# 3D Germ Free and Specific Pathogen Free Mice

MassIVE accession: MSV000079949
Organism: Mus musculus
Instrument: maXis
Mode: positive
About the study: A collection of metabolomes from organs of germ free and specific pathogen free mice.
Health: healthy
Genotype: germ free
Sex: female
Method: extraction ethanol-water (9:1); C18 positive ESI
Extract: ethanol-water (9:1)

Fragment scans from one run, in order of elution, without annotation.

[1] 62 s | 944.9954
[271.2516/50|301.2028/49|308.7741/42|416.7464/40|477.1914/54|492.9123/35|566.8442/32|567.0004/38|608.7568/41|646.9359/30|653.2612/38|686.9375/48|716.5563/50|742.5800/52|746.9090/38|851.3685/47|925.8856/32|944.9896/100]

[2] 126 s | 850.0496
[352.0270/9|434.1923/9|450.6656/12|454.7258/12|553.1044/8|568.1798/10|579.3885/8|614.8687/9|675.9937/8|714.0259/9|738.8580/14|799.7653/9|807.6831/9|807.9981/100|808.0767/17|808.9890/11|813.4274/12|850.0438/12]

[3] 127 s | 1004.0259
[129.0562/14|235.1245/12|305.1867/12|348.0401/12|468.9421/10|545.7655/12|722.8543/15|729.1048/10|742.6720/12|780.7990/16|915.3666/9|927.4285/9|938.5155/10|943.4952/13|943.9905/100|944.6212/13|945.0057/21|946.9810/14]

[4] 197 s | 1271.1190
[161.0451/6|164.0508/5|174.0507/7|175.0527/6|225.1318/7|346.2478/5|349.7298/5|350.1152/100|351.1216/30|352.1102/6|353.2665/7|457.0306/5|739.0637/9|922.0187/13|943.9903/5|958.2585/5|961.4794/5|1055.7848/6]

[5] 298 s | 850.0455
[115.0891/13|221.0905/16|226.9127/15|227.0415/14|239.1652/12|327.7192/12|331.2047/14|369.1255/12|386.1985/14|540.1700/12|551.0677/13|557.2727/17|567.1518/13|603.1149/12|631.8865/14|808.0001/100|809.0042/17|810.1422/12]

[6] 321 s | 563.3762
[173.0829/13|197.1241/13|264.9826/12|268.9679/13|274.0909/14|287.0874/18|324.9255/12|325.0294/13|326.1521/19|331.0310/13|346.9136/15|396.4815/14|409.1844/13|413.1870/13|424.4800/18|434.8427/14|467.1144/14|563.3759/100]

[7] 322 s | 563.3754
[106.0691/19|185.0801/10|193.1228/13|195.0974/10|195.1363/16|196.0593/10|206.9532/13|246.2349/13|271.0616/12|281.0021/10|297.1044/12|305.1832/12|319.0400/16|330.2068/11|433.3847/13|441.3415/15|521.8115/11|563.3773/100]

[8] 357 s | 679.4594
[150.0418/12|173.1171/15|220.1783/13|285.1660/13|290.1560/13|339.1749/13|381.0206/11|410.2227/13|413.2560/11|437.0427/13|453.2054/12|537.0472/11|571.6108/12|597.9565/12|605.0598/16|619.2388/13|637.2198/12|679.4589/100]

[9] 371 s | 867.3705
[311.1996/3|334.1017/4|437.1943/5|453.1661/100|453.2562/4|454.1696/32|455.1617/10|455.2474/3|470.1054/3|481.2168/3|510.6744/4|561.3725/4|595.1212/4|637.0110/3|639.1230/3|684.3301/4|746.9474/3|786.8267/3]

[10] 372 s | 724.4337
[128.0871/10|164.9304/12|183.9742/10|278.8638/13|288.0098/10|307.9713/9|308.0830/10|352.8182/10|356.1417/13|407.2407/10|419.3030/13|437.1903/100|437.2505/14|437.9824/10|438.1925/49|438.2487/10|439.1973/17|442.1984/9]

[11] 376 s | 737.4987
[221.0048/19|246.7843/23|336.2195/15|347.1877/17|390.2288/16|422.3245/16|437.1896/46|471.2048/22|513.1703/15|550.0556/16|593.1585/15|641.2905/26|643.1796/15|647.3758/15|652.9818/16|675.9521/19|735.2313/15|737.4993/100]

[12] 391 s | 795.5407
[86.0985/17|135.0013/13|171.0387/10|177.0042/11|216.0243/13|234.1836/14|238.9747/10|274.9011/13|299.8795/13|371.1463/13|379.2377/11|383.7492/15|552.9687/11|563.0267/10|608.0116/11|691.3993/11|792.1517/10|795.5371/100]

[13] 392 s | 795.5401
[139.0149/15|259.1325/10|260.1928/12|265.2578/12|333.2409/14|334.1851/10|343.1253/11|407.2428/15|434.2170/10|442.2692/13|444.1021/10|544.3408/11|567.1376/11|601.1589/11|622.0067/11|645.9957/11|678.9944/13|795.5427/100]

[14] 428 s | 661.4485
[147.0786/12|184.0739/23|238.0414/12|242.2957/12|249.9075/11|324.9040/11|333.0160/13|349.2241/13|359.1828/12|361.1407/16|378.9783/14|388.8713/13|423.2686/14|461.1276/13|477.8300/13|622.0216/13|645.2432/15|661.4421/100]

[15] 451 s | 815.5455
[86.0949/7|146.9823/10|184.0723/25|186.0725/6|218.1919/7|345.3497/7|443.1355/6|497.2075/7|507.0202/9|522.8755/6|537.3949/100|537.4784/8|537.5405/7|538.3994/20|539.1364/6|539.3950/15|546.3509/6|715.4189/7]

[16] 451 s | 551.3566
[117.9581/13|124.0895/12|150.0979/13|164.9279/13|182.1562/15|185.0382/13|272.1661/14|273.1902/17|277.2067/16|301.1411/13|320.2631/12|336.2605/12|345.2389/13|363.8434/12|435.9549/12|481.1212/13|537.0015/12|551.3548/100]

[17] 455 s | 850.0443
[145.0700/13|184.0746/21|248.9970/12|263.1897/16|335.2069/11|335.2513/21|413.2772/13|452.9385/11|537.4014/18|538.4020/16|540.3872/13|574.5417/11|577.5236/13|613.1542/12|638.2233/14|807.9987/100|834.4702/11|850.0486/12]

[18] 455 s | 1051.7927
[149.0232/7|204.1205/6|223.0693/10|223.1406/6|324.2522/6|347.2246/8|416.3041/7|458.1400/6|463.0632/6|507.6956/7|537.3918/100|538.3950/46|539.3884/17|540.7523/7|547.1920/6|679.1705/6|698.7676/6|753.9535/6]

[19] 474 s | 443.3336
[105.0704/7|156.0990/6|184.0713/6|202.9693/6|203.0712/10|216.1120/6|227.0986/8|240.1008/6|273.1112/7|314.2827/8|318.9622/11|319.1859/6|345.2793/8|359.2019/6|380.8461/6|384.2636/8|426.3705/6|443.3315/100]

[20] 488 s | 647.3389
[164.9237/12|184.0721/37|185.0704/12|213.0806/14|220.1163/12|293.1978/16|294.2300/17|315.1916/12|317.1328/16|319.2107/18|345.2459/12|349.2614/13|380.0743/13|427.1916/13|494.2019/14|509.3409/13|631.6669/14|647.3309/100]

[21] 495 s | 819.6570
[184.0723/17|227.2663/14|252.0806/15|283.0955/13|306.2539/14|307.1834/22|339.1968/15|359.1679/14|371.1712/13|505.4544/13|518.3395/16|523.4116/14|535.0221/16|537.3905/100|538.3959/34|539.3950/23|555.8005/13|627.3977/14]

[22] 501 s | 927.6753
[284.8877/13|294.0528/14|324.8289/11|337.2690/13|340.8830/12|375.2186/12|413.1185/15|416.9860/13|510.0770/16|537.3915/100|538.3949/58|539.3918/20|540.3850/22|544.9626/12|557.0477/13|923.0179/49|924.0183/18|925.0160/12]

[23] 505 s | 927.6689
[184.0739/12|341.0150/14|343.2256/12|375.1916/11|413.2286/12|413.2679/19|415.2787/18|417.3066/12|537.3921/100|537.7335/14|538.3951/25|539.2604/13|557.0804/13|922.0089/17|923.0101/71|923.0718/20|923.0998/19|924.0175/37]

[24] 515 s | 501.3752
[119.0877/12|133.0865/13|162.9755/10|197.9791/12|218.9617/14|228.1812/12|263.0899/12|274.1534/11|301.1442/10|309.9874/9|319.9000/10|362.1010/12|376.3360/10|383.2665/10|393.2741/13|465.2775/12|485.2630/9|501.3740/100]

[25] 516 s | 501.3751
[91.0520/11|151.0783/10|209.0950/11|275.0329/7|304.1459/9|328.2269/9|330.1384/8|350.3618/8|357.1476/11|373.1537/9|376.3399/10|388.2875/10|397.1627/8|436.1204/12|444.3829/9|445.3178/8|457.2848/9|501.3747/100]

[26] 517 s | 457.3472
[150.0636/12|163.0085/11|167.0868/14|176.1167/10|184.0765/11|187.0960/11|203.0201/15|229.1280/14|248.2761/12|263.2704/14|283.2693/14|286.1606/13|315.1747/10|323.9839/10|353.2551/10|415.2504/12|455.2896/14|457.3450/100]

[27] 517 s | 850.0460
[169.0660/12|184.0767/28|210.0533/14|299.1949/11|309.1969/15|333.2410/30|333.2684/12|337.1116/12|341.3088/13|349.2576/11|435.9876/11|504.8109/11|537.3922/100|538.4046/39|540.5676/11|661.4769/11|807.9916/32|808.9969/16]

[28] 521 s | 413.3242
[95.0847/8|102.9398/10|117.0874/9|123.1126/7|125.1035/7|154.1332/11|175.1447/8|183.1716/8|184.0669/6|215.9980/5|219.0235/5|233.2234/6|243.1040/6|305.1556/7|357.2642/6|411.2137/7|411.3548/6|413.3229/100]

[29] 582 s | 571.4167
[81.0686/12|121.0655/15|123.0480/15|133.0889/13|144.0853/12|181.1219/16|188.1007/19|189.0506/15|189.1217/15|235.1337/12|284.2807/14|339.2883/14|354.0364/13|371.1635/19|468.1893/12|502.1927/13|569.3223/17|571.4169/100]

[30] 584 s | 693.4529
[95.0885/6|125.0944/7|134.9481/7|189.1300/7|211.0901/7|284.0693/7|339.1810/6|341.2278/7|379.1638/8|437.2126/8|438.2149/7|452.3336/7|465.2729/7|505.3489/10|691.4506/21|691.5291/11|691.5713/7|693.4536/100]

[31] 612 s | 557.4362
[113.0954/11|169.0066/10|184.8830/11|198.8639/10|203.0542/10|207.0964/12|216.0827/11|221.0049/10|245.1134/11|277.2561/10|290.1898/13|391.3253/11|425.3243/10|441.2165/10|473.2698/12|500.4347/11|555.4303/19|557.4408/100]

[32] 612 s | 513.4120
[103.0931/13|135.1146/10|166.0965/14|188.0271/13|200.1977/9|204.0667/10|245.9638/10|284.3511/10|336.7994/10|344.2162/11|354.8298/11|387.7080/11|430.7859/13|456.3083/11|469.3815/10|473.2482/10|492.4138/12|513.4126/100]

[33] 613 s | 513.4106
[109.1041/10|117.0895/8|118.0984/7|118.9684/8|123.1170/7|173.1248/7|226.9547/7|341.8268/7|343.0517/8|380.9312/7|399.8054/9|415.8096/7|431.2357/8|434.1425/7|465.3726/8|471.0948/9|511.3666/9|513.4113/100]

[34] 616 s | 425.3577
[80.9451/15|109.0978/17|139.0735/16|140.0692/15|192.9185/16|203.0456/10|214.1642/14|219.2117/13|261.0143/11|262.1363/13|288.1244/11|324.3187/22|333.1683/11|350.1682/15|353.6698/14|373.3610/12|380.4347/13|425.3622/100]

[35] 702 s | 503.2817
[109.0625/9|162.9932/8|179.0650/11|184.8946/22|205.2382/14|221.1142/9|230.9943/13|296.2040/10|313.2014/8|317.2106/13|335.1451/9|433.2234/9|457.2801/15|457.3387/11|458.2805/18|459.3357/14|501.3269/16|503.2777/100]

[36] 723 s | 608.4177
[88.0478/22|157.1260/20|200.1214/21|268.8176/25|282.3217/37|328.3596/22|400.2342/23|400.9981/25|402.8872/24|405.9052/21|435.3356/20|458.9398/22|466.3752/26|482.5206/20|521.5963/25|549.5515/22|605.4579/22|608.4201/100]

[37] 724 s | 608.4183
[136.0659/12|138.9165/13|144.1139/13|166.1016/12|167.9230/15|184.1089/12|233.9099/28|243.2868/20|266.8498/12|282.3134/33|283.3208/26|346.8692/13|363.2025/13|425.4471/13|455.5145/13|513.1163/14|606.6895/12|608.4168/100]

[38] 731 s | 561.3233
[107.9695/13|133.0889/15|148.9821/13|158.9657/13|162.9960/15|183.0398/17|184.8884/17|198.8556/13|216.0946/14|216.9252/19|231.0882/14|282.2935/13|337.1755/13|428.3102/15|500.4616/15|559.3760/100|559.5136/47|561.3245/48]

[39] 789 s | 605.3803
[74.0828/9|87.0454/9|175.0315/9|203.9417/8|282.3155/17|312.3683/9|339.1930/10|476.3016/10|498.3422/8|520.6499/8|537.3921/100|538.0081/8|538.3984/50|540.4335/8|603.3995/8|603.4405/11|603.4811/9|605.3807/10]

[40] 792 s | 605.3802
[87.0473/6|158.9730/7|177.1073/7|200.9513/14|222.9535/9|268.3064/7|334.9994/7|336.9318/8|352.7992/10|437.0797/6|537.3936/100|538.3959/42|538.4603/8|538.5218/12|539.3928/9|551.8844/6|589.0936/7|603.4272/7]

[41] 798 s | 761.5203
[83.9211/12|106.9491/11|124.0338/29|140.0691/17|184.0735/46|226.9035/11|247.1134/100|248.1214/47|262.8832/12|271.0221/14|386.8274/13|496.3513/12|532.7156/13|537.3914/32|539.3956/11|539.4306/12|718.9041/11|759.6254/11]

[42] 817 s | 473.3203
[152.0031/10|200.0572/16|216.9716/10|251.0712/11|257.9368/12|262.9283/15|282.8943/13|322.9573/10|323.8903/14|367.8042/11|372.7692/13|391.9028/13|392.8163/13|405.9653/14|406.9070/12|459.1313/12|470.8590/11|473.3182/100]

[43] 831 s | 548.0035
[99.9544/13|115.8537/14|115.9595/100|168.9417/13|184.9504/17|304.0795/14|349.4279/14|383.9667/14|433.4297/21|442.4914/22|468.7650/14|480.4704/15|487.2435/13|498.7498/14|526.9877/18|527.4799/30|529.0010/16|536.9861/14]
